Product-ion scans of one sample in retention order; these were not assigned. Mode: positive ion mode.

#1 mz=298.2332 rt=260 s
**ABUNDANT (over 40%)** 159.070, 172.080, 210.092
**LESS ABUNDANT (10 to 40%)** 146.068, 160.071, 161.079, 173.081, 174.055, 176.062, 186.096, 187.093, 188.071, 199.097, 202.092, 216.101, 234.876, 239.085, 296.206

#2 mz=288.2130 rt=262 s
**ABUNDANT (over 40%)** 159.070, 175.065, 198.092, 286.183
**LESS ABUNDANT (10 to 40%)** 146.063, 158.063, 160.074, 162.058, 172.078, 183.070, 184.077, 186.087, 188.073, 199.097
**LOW ABUNDANCE (up to 10%)** 117.060, 147.068, 176.068, 185.086

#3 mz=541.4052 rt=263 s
**ABUNDANT (over 40%)** 270.186, 272.202
**LESS ABUNDANT (10 to 40%)** 271.190, 273.203
**LOW ABUNDANCE (up to 10%)** 213.039, 225.104, 258.156, 263.261, 269.095, 274.200, 286.185, 287.184, 288.196, 308.174, 361.103, 368.982, 406.073, 459.525

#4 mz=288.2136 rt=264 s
**ABUNDANT (over 40%)** 159.071, 286.183
**LESS ABUNDANT (10 to 40%)** 158.063, 160.075, 162.057, 172.079, 175.066, 184.078, 186.082, 198.093, 199.098
**LOW ABUNDANCE (up to 10%)** 146.063, 173.084, 176.069, 183.069, 185.085, 188.071, 212.109

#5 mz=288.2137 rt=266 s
**ABUNDANT (over 40%)** 159.071, 198.093, 286.183
**LESS ABUNDANT (10 to 40%)** 158.063, 162.059, 172.079, 175.065, 183.071, 184.079, 185.084, 186.090, 199.098
**LOW ABUNDANCE (up to 10%)** 130.068, 160.075, 174.057, 176.070, 188.074, 212.108

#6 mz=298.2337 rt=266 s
**ABUNDANT (over 40%)** 159.072, 172.079
**LESS ABUNDANT (10 to 40%)** 146.069, 158.068, 160.074, 173.090, 183.078, 198.091, 210.100, 296.201
**LOW ABUNDANCE (up to 10%)** 145.046, 148.078, 162.057, 176.071, 184.080, 186.096, 196.077, 212.104

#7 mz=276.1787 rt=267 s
**ABUNDANT (over 40%)** 274.184
**LESS ABUNDANT (10 to 40%)** 175.066, 188.072
**LOW ABUNDANCE (up to 10%)** 146.063, 147.069, 159.071, 160.074, 173.081, 176.068, 189.077, 202.086, 273.210

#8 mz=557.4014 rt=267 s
**ABUNDANT (over 40%)** 270.184, 272.203, 286.182
**LESS ABUNDANT (10 to 40%)** 271.191, 287.186, 288.201
**LOW ABUNDANCE (up to 10%)** 111.084, 132.085, 159.063, 226.119, 259.172, 271.873, 273.203, 274.184, 284.197, 289.192, 289.273, 375.969

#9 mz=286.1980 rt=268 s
**ABUNDANT (over 40%)** 159.071, 175.065, 184.078, 198.094
**LESS ABUNDANT (10 to 40%)** 158.061, 162.057, 172.077, 183.070, 185.083, 186.083, 188.072, 199.098, 212.110, 240.141
**LOW ABUNDANCE (up to 10%)** 146.062, 160.077, 174.058, 176.074

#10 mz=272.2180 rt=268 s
**ABUNDANT (over 40%)** 159.071, 172.078, 184.079, 270.187
**LESS ABUNDANT (10 to 40%)** 160.075, 173.082, 175.064, 185.085, 186.090
**LOW ABUNDANCE (up to 10%)** 146.062, 158.063, 168.084, 188.075, 198.094, 200.106

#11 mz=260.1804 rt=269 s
**ABUNDANT (over 40%)** 175.063
**LESS ABUNDANT (10 to 40%)** 147.071, 172.076, 176.066, 186.056, 188.072, 258.154
**LOW ABUNDANCE (up to 10%)** 120.044, 130.063, 132.041, 133.053, 146.065, 158.068, 162.060, 174.058, 177.079, 187.067, 200.115

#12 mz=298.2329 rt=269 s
**ABUNDANT (over 40%)** 159.069, 172.077
**LESS ABUNDANT (10 to 40%)** 119.089, 160.072, 173.079, 186.088, 198.095, 200.106, 210.094, 212.102, 296.203
**LOW ABUNDANCE (up to 10%)** 162.060, 174.080, 188.066, 214.157, 216.124, 256.204, 278.204

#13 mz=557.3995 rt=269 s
**ABUNDANT (over 40%)** 270.188, 272.201, 286.181, 288.196
**LESS ABUNDANT (10 to 40%)** 271.188, 287.185, 289.202
**LOW ABUNDANCE (up to 10%)** 172.076, 179.103, 273.210, 274.221, 275.193, 284.208, 290.198, 307.157, 326.141, 540.454, 549.172

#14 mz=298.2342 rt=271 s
**ABUNDANT (over 40%)** 159.070, 172.080
**LESS ABUNDANT (10 to 40%)** 160.077, 173.082, 184.076, 185.083, 210.089, 212.109, 296.203
**LOW ABUNDANCE (up to 10%)** 147.064, 162.060, 174.097, 176.071, 186.085, 198.100, 200.113, 226.129, 268.154

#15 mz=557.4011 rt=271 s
**ABUNDANT (over 40%)** 270.189, 272.203
**LESS ABUNDANT (10 to 40%)** 271.193, 273.207, 284.203, 286.182, 288.196
**LOW ABUNDANCE (up to 10%)** 159.066, 184.082, 187.071, 227.126, 274.176, 285.207, 287.190, 289.198, 300.193, 394.786, 508.361

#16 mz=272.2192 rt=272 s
**ABUNDANT (over 40%)** 159.072, 172.079, 184.079, 270.189
**LESS ABUNDANT (10 to 40%)** 160.075, 185.086, 186.093
**LOW ABUNDANCE (up to 10%)** 158.062, 168.083, 173.084, 198.095

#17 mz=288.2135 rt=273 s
**ABUNDANT (over 40%)** 159.071, 175.066, 286.184
**LESS ABUNDANT (10 to 40%)** 146.064, 147.071, 158.062, 160.074, 162.059, 172.078, 176.068, 186.080, 188.074
**LOW ABUNDANCE (up to 10%)** 173.082, 174.057, 189.081, 198.095, 200.106, 270.184

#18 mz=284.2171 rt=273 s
**ABUNDANT (over 40%)** 146.062, 159.071, 175.065, 186.060
**LESS ABUNDANT (10 to 40%)** 147.062, 158.062, 160.076, 162.057, 172.080, 173.081, 174.061, 176.073, 183.071, 184.080, 185.086, 198.094, 200.078, 212.112

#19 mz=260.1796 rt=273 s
**ABUNDANT (over 40%)** 175.063
**LESS ABUNDANT (10 to 40%)** 147.067, 186.055, 188.076, 202.085, 258.143
**LOW ABUNDANCE (up to 10%)** 104.051, 144.080, 146.071, 158.063, 159.071, 161.047, 162.060, 174.047, 176.074, 187.063, 189.103, 218.111

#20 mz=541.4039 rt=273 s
**ABUNDANT (over 40%)** 270.188, 272.204
**LESS ABUNDANT (10 to 40%)** 271.188, 273.206

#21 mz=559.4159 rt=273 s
**ABUNDANT (over 40%)** 272.204
**LESS ABUNDANT (10 to 40%)** 270.188, 273.206, 288.200
**LOW ABUNDANCE (up to 10%)** 159.071, 271.189, 274.198, 286.195, 287.212, 289.202, 290.206, 298.219, 300.204, 377.045, 391.866

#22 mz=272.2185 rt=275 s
**ABUNDANT (over 40%)** 159.071, 172.078
**LESS ABUNDANT (10 to 40%)** 160.074, 173.083, 184.077, 185.084, 270.187
**LOW ABUNDANCE (up to 10%)** 145.053, 158.062, 168.083, 175.069, 186.089

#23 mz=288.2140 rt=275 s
**ABUNDANT (over 40%)** 159.071, 175.065
**LESS ABUNDANT (10 to 40%)** 158.061, 160.072, 162.058, 172.078, 186.091, 188.074, 286.184
**LOW ABUNDANCE (up to 10%)** 130.065, 146.061, 147.070, 173.084, 176.070, 200.107, 214.122, 242.151, 270.187

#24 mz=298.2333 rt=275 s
**ABUNDANT (over 40%)** 159.071, 172.078
**LESS ABUNDANT (10 to 40%)** 158.062, 160.074, 173.085, 296.203
**LOW ABUNDANCE (up to 10%)** 145.058, 146.068, 176.069, 183.070, 184.076, 185.081, 186.091, 198.094, 210.095, 212.114, 214.123, 224.108

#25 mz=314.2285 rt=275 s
**ABUNDANT (over 40%)** 159.069, 162.060, 172.079, 184.081
**LESS ABUNDANT (10 to 40%)** 81.070, 146.066, 158.060, 160.072, 173.088, 174.061, 175.061, 185.083, 188.073, 197.087, 199.097, 212.108, 226.118, 296.208

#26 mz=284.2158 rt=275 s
**ABUNDANT (over 40%)** 146.061, 159.073, 175.066, 186.058
**LESS ABUNDANT (10 to 40%)** 147.073, 158.062, 162.058, 172.080, 174.059, 183.067, 184.077, 185.088, 188.075, 198.094, 200.071, 202.089
**LOW ABUNDANCE (up to 10%)** 160.067, 176.068

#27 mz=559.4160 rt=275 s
**ABUNDANT (over 40%)** 272.203, 288.199
**LESS ABUNDANT (10 to 40%)** 270.184, 273.204, 289.201
**LOW ABUNDANCE (up to 10%)** 146.068, 162.059, 173.081, 184.084, 190.056, 271.195, 271.862, 274.166, 286.180, 290.202, 300.167, 393.204

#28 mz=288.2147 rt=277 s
**ABUNDANT (over 40%)** 159.071, 175.065
**LESS ABUNDANT (10 to 40%)** 158.062, 162.058, 172.078, 186.091, 188.073, 286.184
**LOW ABUNDANCE (up to 10%)** 130.066, 146.063, 147.070, 160.075, 173.084, 176.072, 200.108, 202.089, 214.125, 270.187

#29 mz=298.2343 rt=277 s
**ABUNDANT (over 40%)** 159.071, 172.078
**LESS ABUNDANT (10 to 40%)** 160.075, 173.084, 296.204
**LOW ABUNDANCE (up to 10%)** 105.035, 145.053, 146.061, 158.063, 183.067, 184.078, 185.088, 186.092, 198.093, 199.097, 200.109, 211.103, 228.134

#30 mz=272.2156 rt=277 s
**ABUNDANT (over 40%)** 159.071, 172.078, 184.079, 270.189
**LESS ABUNDANT (10 to 40%)** 160.073, 168.085, 173.086, 175.063, 185.085, 186.060, 188.074
**LOW ABUNDANCE (up to 10%)** 145.053, 147.069, 169.086, 176.113, 201.094, 214.118, 215.876

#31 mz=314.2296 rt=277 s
**ABUNDANT (over 40%)** 159.070, 172.076
**LESS ABUNDANT (10 to 40%)** 158.064, 160.075, 162.056, 173.088, 175.063, 176.072, 183.072, 184.081, 186.078, 188.069, 189.082, 198.092, 199.104, 202.096, 216.107, 238.125

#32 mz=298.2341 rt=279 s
**ABUNDANT (over 40%)** 159.070, 172.078
**LESS ABUNDANT (10 to 40%)** 160.075, 173.082, 184.078, 186.096, 198.093, 210.091
**LOW ABUNDANCE (up to 10%)** 145.055, 146.063, 158.062, 175.065, 183.070, 185.085, 199.096, 200.106, 212.107, 296.202

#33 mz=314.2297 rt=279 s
**ABUNDANT (over 40%)** 159.071, 172.078
**LESS ABUNDANT (10 to 40%)** 146.067, 158.064, 160.075, 175.063, 176.068, 183.073, 184.080, 185.084, 186.093, 188.077, 198.094, 202.091, 211.099, 296.201
**LOW ABUNDANCE (up to 10%)** 162.056, 225.045

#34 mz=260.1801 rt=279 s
**ABUNDANT (over 40%)** 175.065
**LESS ABUNDANT (10 to 40%)** 147.070, 174.059, 176.068, 188.078, 258.151
**LOW ABUNDANCE (up to 10%)** 104.058, 105.003, 133.053, 140.046, 146.064, 158.065, 160.078, 172.076, 184.076, 187.063, 189.082, 201.081

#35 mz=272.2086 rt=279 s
**ABUNDANT (over 40%)** 159.068, 175.068, 184.075, 186.064, 270.185
**LESS ABUNDANT (10 to 40%)** 130.068, 145.053, 146.065, 158.068, 160.072, 172.081, 173.086, 185.087, 188.072, 189.084, 199.105, 202.082
**LOW ABUNDANCE (up to 10%)** 183.083

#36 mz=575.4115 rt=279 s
**ABUNDANT (over 40%)** 288.199
**LESS ABUNDANT (10 to 40%)** 286.182, 289.201
**LOW ABUNDANCE (up to 10%)** 131.061, 158.068, 227.105, 253.041, 266.165, 287.195, 290.200, 291.195, 316.317, 497.427

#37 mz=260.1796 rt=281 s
**ABUNDANT (over 40%)** 175.065
**LESS ABUNDANT (10 to 40%)** 130.071, 146.066, 147.071, 176.069, 188.073, 189.084, 258.152
**LOW ABUNDANCE (up to 10%)** 93.059, 119.075, 158.060, 159.075, 162.060, 186.064, 201.072, 202.085, 216.130, 225.937

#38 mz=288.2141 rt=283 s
**ABUNDANT (over 40%)** 175.066, 286.185
**LESS ABUNDANT (10 to 40%)** 147.070, 186.058, 188.073
**LOW ABUNDANCE (up to 10%)** 146.063, 159.070, 160.075, 162.058, 172.077, 174.058, 176.070, 187.059, 189.079, 200.077, 201.082, 202.089

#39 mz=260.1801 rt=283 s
**ABUNDANT (over 40%)** 175.066
**LESS ABUNDANT (10 to 40%)** 120.086, 146.062, 147.072, 174.055, 186.065, 188.068, 190.082, 258.154
**LOW ABUNDANCE (up to 10%)** 144.057, 176.062, 177.079, 187.054, 189.082, 201.072, 202.094, 219.148, 228.117

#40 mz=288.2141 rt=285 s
**ABUNDANT (over 40%)** 175.066, 186.058, 286.185
**LESS ABUNDANT (10 to 40%)** 146.063, 147.069, 176.069, 188.072
**LOW ABUNDANCE (up to 10%)** 159.073, 162.058, 172.077, 174.055, 187.061, 189.080, 200.076, 201.079, 202.088, 214.090

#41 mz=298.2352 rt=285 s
**ABUNDANT (over 40%)** 159.070, 172.078
**LESS ABUNDANT (10 to 40%)** 160.075, 173.084, 184.079, 198.093, 296.204
**LOW ABUNDANCE (up to 10%)** 145.054, 158.063, 174.088, 183.073, 185.084, 186.092, 196.079, 199.103, 210.096, 211.096, 224.110

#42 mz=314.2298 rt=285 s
**ABUNDANT (over 40%)** 159.070, 172.079, 175.065, 184.078
**LESS ABUNDANT (10 to 40%)** 146.060, 158.061, 162.055, 173.084, 176.072, 183.074, 185.085, 188.072, 198.093, 199.098, 202.087, 224.110, 296.203, 312.205

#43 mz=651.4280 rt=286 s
**ABUNDANT (over 40%)** 153.130, 171.139
**LESS ABUNDANT (10 to 40%)** 95.087, 135.120, 239.097
**LOW ABUNDANCE (up to 10%)** 85.029, 99.086, 111.045, 147.072, 154.129, 159.058, 169.893, 179.069, 189.148, 201.081, 257.111, 288.207, 336.197

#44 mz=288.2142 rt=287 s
**ABUNDANT (over 40%)** 175.066
**LESS ABUNDANT (10 to 40%)** 147.070, 176.070, 186.058, 188.073, 286.185
**LOW ABUNDANCE (up to 10%)** 146.063, 174.058, 187.060, 189.080, 202.089

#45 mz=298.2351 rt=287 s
**ABUNDANT (over 40%)** 159.071, 172.079
**LESS ABUNDANT (10 to 40%)** 160.075, 173.084
**LOW ABUNDANCE (up to 10%)** 145.055, 158.064, 161.079, 184.079, 185.085, 186.092, 187.097, 198.094, 199.099, 200.106, 212.107, 228.145, 296.201

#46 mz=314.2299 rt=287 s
**ABUNDANT (over 40%)** 159.070, 172.079
**LESS ABUNDANT (10 to 40%)** 158.063, 160.075, 162.058, 173.086, 174.059, 175.064, 183.073, 184.079, 186.089, 188.074, 196.078, 198.094, 296.201
**LOW ABUNDANCE (up to 10%)** 176.072, 212.112, 216.105

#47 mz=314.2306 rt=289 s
**ABUNDANT (over 40%)** 159.071, 172.077
**LESS ABUNDANT (10 to 40%)** 146.061, 158.062, 160.075, 162.058, 174.059, 175.065, 176.074, 184.079, 188.073, 198.095, 202.088, 210.092, 296.201, 312.229
**LOW ABUNDANCE (up to 10%)** 130.070, 173.081

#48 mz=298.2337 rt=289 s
**ABUNDANT (over 40%)** 159.071, 172.078, 184.077, 296.204
**LESS ABUNDANT (10 to 40%)** 158.064, 168.085, 173.086, 175.067, 183.071, 185.084, 196.076, 199.097, 210.092, 211.097, 224.113
**LOW ABUNDANCE (up to 10%)** 146.060, 160.076, 198.095

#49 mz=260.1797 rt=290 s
**ABUNDANT (over 40%)** 175.068
**LESS ABUNDANT (10 to 40%)** 104.051, 118.069, 146.072, 147.073, 177.070, 186.061, 187.068, 188.072, 253.944, 258.149
**LOW ABUNDANCE (up to 10%)** 159.063, 174.063, 176.068, 188.889, 200.069, 257.307

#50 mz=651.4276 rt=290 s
**ABUNDANT (over 40%)** 153.128, 171.141
**LESS ABUNDANT (10 to 40%)** 135.119, 154.133, 239.094
**LOW ABUNDANCE (up to 10%)** 85.030, 109.106, 111.056, 127.035, 153.059, 157.054, 172.140, 173.151, 189.148, 193.090, 213.071, 275.115, 293.125

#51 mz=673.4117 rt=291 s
**ABUNDANT (over 40%)** 315.110, 381.264, 527.320
**LESS ABUNDANT (10 to 40%)** 211.132, 333.123, 382.265, 503.246, 528.323
**LOW ABUNDANCE (up to 10%)** 85.025, 97.073, 229.061, 311.248, 316.110, 357.204, 373.169, 485.229, 537.376, 543.288

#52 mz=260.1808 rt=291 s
**ABUNDANT (over 40%)** 175.066
**LESS ABUNDANT (10 to 40%)** 146.060, 147.075, 174.055, 176.079, 182.084, 186.060
**LOW ABUNDANCE (up to 10%)** 128.065, 133.105, 148.074, 161.055, 162.060, 188.075, 189.091, 190.082, 200.070, 253.944, 257.297

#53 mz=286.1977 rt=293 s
**ABUNDANT (over 40%)** 175.065, 186.058
**LESS ABUNDANT (10 to 40%)** 146.064, 176.069, 187.062, 188.071
**LOW ABUNDANCE (up to 10%)** 147.070, 174.059, 189.079, 200.073, 201.079, 202.089, 214.091

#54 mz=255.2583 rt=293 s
**ABUNDANT (over 40%)** 130.165
**LESS ABUNDANT (10 to 40%)** 83.088, 131.163, 156.135, 159.079, 172.078, 173.165, 186.066, 195.115, 248.942

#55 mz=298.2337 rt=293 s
**ABUNDANT (over 40%)** 159.073, 172.078, 184.079
**LESS ABUNDANT (10 to 40%)** 160.075, 168.086, 173.091, 185.083, 186.088, 198.094, 211.098, 295.781, 296.204
**LOW ABUNDANCE (up to 10%)** 145.053, 175.061, 179.112, 184.206, 197.085, 199.097

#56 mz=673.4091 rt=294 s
**ABUNDANT (over 40%)** 315.108, 381.261, 527.323
**LESS ABUNDANT (10 to 40%)** 95.080, 211.133, 288.201, 333.123, 357.192, 382.256, 421.231, 503.248, 504.246
**LOW ABUNDANCE (up to 10%)** 239.095, 278.268, 347.226, 363.056, 422.248, 528.330

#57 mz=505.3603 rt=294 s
**ABUNDANT (over 40%)** 153.130, 171.141
**LESS ABUNDANT (10 to 40%)** 108.088, 135.121, 174.064
**LOW ABUNDANCE (up to 10%)** 69.075, 71.048, 79.057, 82.078, 83.097, 93.071, 97.066, 111.124, 136.122, 154.130, 175.091, 233.121, 255.185

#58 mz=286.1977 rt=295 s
**ABUNDANT (over 40%)** 186.059
**LESS ABUNDANT (10 to 40%)** 146.062, 175.065, 187.061, 188.072
**LOW ABUNDANCE (up to 10%)** 147.069, 174.058, 176.069, 189.080, 198.095, 200.074, 201.080, 202.090, 214.092

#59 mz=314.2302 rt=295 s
**ABUNDANT (over 40%)** 159.070, 172.079, 175.065, 188.075, 312.231
**LESS ABUNDANT (10 to 40%)** 146.064, 147.070, 174.058, 184.085, 186.083, 189.078, 198.096, 199.066
**LOW ABUNDANCE (up to 10%)** 91.053, 145.054, 158.065, 176.069, 192.067

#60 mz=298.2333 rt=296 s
**ABUNDANT (over 40%)** 159.070, 172.077, 184.078, 185.086
**LESS ABUNDANT (10 to 40%)** 186.091, 296.202
**LOW ABUNDANCE (up to 10%)** 120.051, 130.078, 146.058, 160.069, 168.079, 174.077, 183.072, 187.098, 196.078, 198.093, 210.099, 212.113

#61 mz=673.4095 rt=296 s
**ABUNDANT (over 40%)** 315.109, 381.262, 503.245
**LESS ABUNDANT (10 to 40%)** 211.129, 316.110, 357.192, 382.266, 527.316
**LOW ABUNDANCE (up to 10%)** 175.058, 212.138, 263.048, 286.181, 292.938, 317.130, 333.122, 427.243, 485.235, 528.336

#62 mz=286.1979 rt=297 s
**ABUNDANT (over 40%)** 175.066, 186.058
**LESS ABUNDANT (10 to 40%)** 146.064, 187.060, 188.073
**LOW ABUNDANCE (up to 10%)** 147.069, 174.056, 176.071, 189.082, 200.072, 201.080, 202.089, 214.085

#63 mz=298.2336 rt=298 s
**ABUNDANT (over 40%)** 159.072, 172.078, 184.079
**LESS ABUNDANT (10 to 40%)** 173.081, 185.085, 186.091, 198.100, 296.207
**LOW ABUNDANCE (up to 10%)** 145.054, 158.060, 160.075, 168.083, 183.072, 187.100, 196.081, 199.103, 200.085, 211.102

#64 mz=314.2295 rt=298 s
**ABUNDANT (over 40%)** 159.071, 175.066, 188.076
**LESS ABUNDANT (10 to 40%)** 146.061, 147.071, 160.075, 161.049, 162.059, 172.077, 174.056, 176.071, 184.080, 186.066, 189.080, 198.088, 199.067, 312.224
**LOW ABUNDANCE (up to 10%)** 183.066

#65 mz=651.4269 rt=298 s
**ABUNDANT (over 40%)** 153.131, 171.141
**LESS ABUNDANT (10 to 40%)** 135.118, 189.152
**LOW ABUNDANCE (up to 10%)** 85.028, 111.049, 111.118, 129.057, 136.125, 147.068, 153.055, 154.133, 171.070, 172.143, 201.077, 239.095, 257.106, 293.128

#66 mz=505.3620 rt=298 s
**ABUNDANT (over 40%)** 135.120, 153.130
**LESS ABUNDANT (10 to 40%)** 107.089, 171.139, 172.148
**LOW ABUNDANCE (up to 10%)** 106.938, 109.098, 115.082, 136.125, 154.126, 203.011, 269.220, 284.082, 298.231, 317.134, 327.190, 357.033, 433.242

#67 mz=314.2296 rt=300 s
**ABUNDANT (over 40%)** 159.071, 172.076, 175.065, 188.073, 312.230
**LESS ABUNDANT (10 to 40%)** 146.061, 147.068, 158.059, 162.057, 174.055, 176.070, 183.074, 184.081, 186.092, 189.082, 198.092, 199.097, 202.088

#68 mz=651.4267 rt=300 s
**ABUNDANT (over 40%)** 153.130, 171.142
**LESS ABUNDANT (10 to 40%)** 135.120, 189.153
**LOW ABUNDANCE (up to 10%)** 111.117, 136.114, 147.058, 153.060, 154.139, 172.145, 199.172, 201.072, 239.091, 256.306, 257.099, 275.116, 293.125, 341.277

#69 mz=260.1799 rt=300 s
**ABUNDANT (over 40%)** 175.067
**LESS ABUNDANT (10 to 40%)** 104.051, 146.061, 147.068, 148.078, 151.032, 160.070, 186.059, 202.085, 216.908, 258.156, 258.307
**LOW ABUNDANCE (up to 10%)** 180.959

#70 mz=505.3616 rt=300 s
**ABUNDANT (over 40%)** 153.130
**LESS ABUNDANT (10 to 40%)** 97.066, 135.116, 171.142
**LOW ABUNDANCE (up to 10%)** 83.051, 107.087, 111.117, 125.096, 136.119, 154.138, 172.153, 204.093, 221.086, 379.065, 386.259, 407.282, 460.209, 502.272

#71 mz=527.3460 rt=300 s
**ABUNDANT (over 40%)** 211.131, 357.190, 381.261
**LESS ABUNDANT (10 to 40%)** 169.052, 212.138, 263.209, 358.210, 359.192, 382.273, 487.258
**LOW ABUNDANCE (up to 10%)** 171.137, 261.166, 300.234, 301.088, 315.151, 325.233, 368.174, 383.268

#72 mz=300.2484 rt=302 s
**ABUNDANT (over 40%)** 159.071, 172.078, 184.079, 298.220
**LESS ABUNDANT (10 to 40%)** 185.086, 186.088
**LOW ABUNDANCE (up to 10%)** 130.069, 158.061, 160.074, 168.082, 173.086, 175.066, 198.094, 228.141

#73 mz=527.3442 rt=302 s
**ABUNDANT (over 40%)** 211.133, 357.194, 381.265
**LESS ABUNDANT (10 to 40%)** 354.209, 354.833, 358.199, 382.264
**LOW ABUNDANCE (up to 10%)** 138.047, 187.048, 242.170, 245.035, 275.109, 286.171, 291.185, 301.244, 305.128, 419.164, 525.288

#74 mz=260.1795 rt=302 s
**ABUNDANT (over 40%)** 175.065
**LESS ABUNDANT (10 to 40%)** 146.055, 147.073, 176.068, 186.056, 188.069
**LOW ABUNDANCE (up to 10%)** 190.083, 202.086, 216.102, 257.932, 258.157

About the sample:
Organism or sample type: Pseudomonas aeruginosa
Instrument: microTOF LC
Extract: ethyl acetate/methanol
Genotype: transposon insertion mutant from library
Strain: PA14
Dataset: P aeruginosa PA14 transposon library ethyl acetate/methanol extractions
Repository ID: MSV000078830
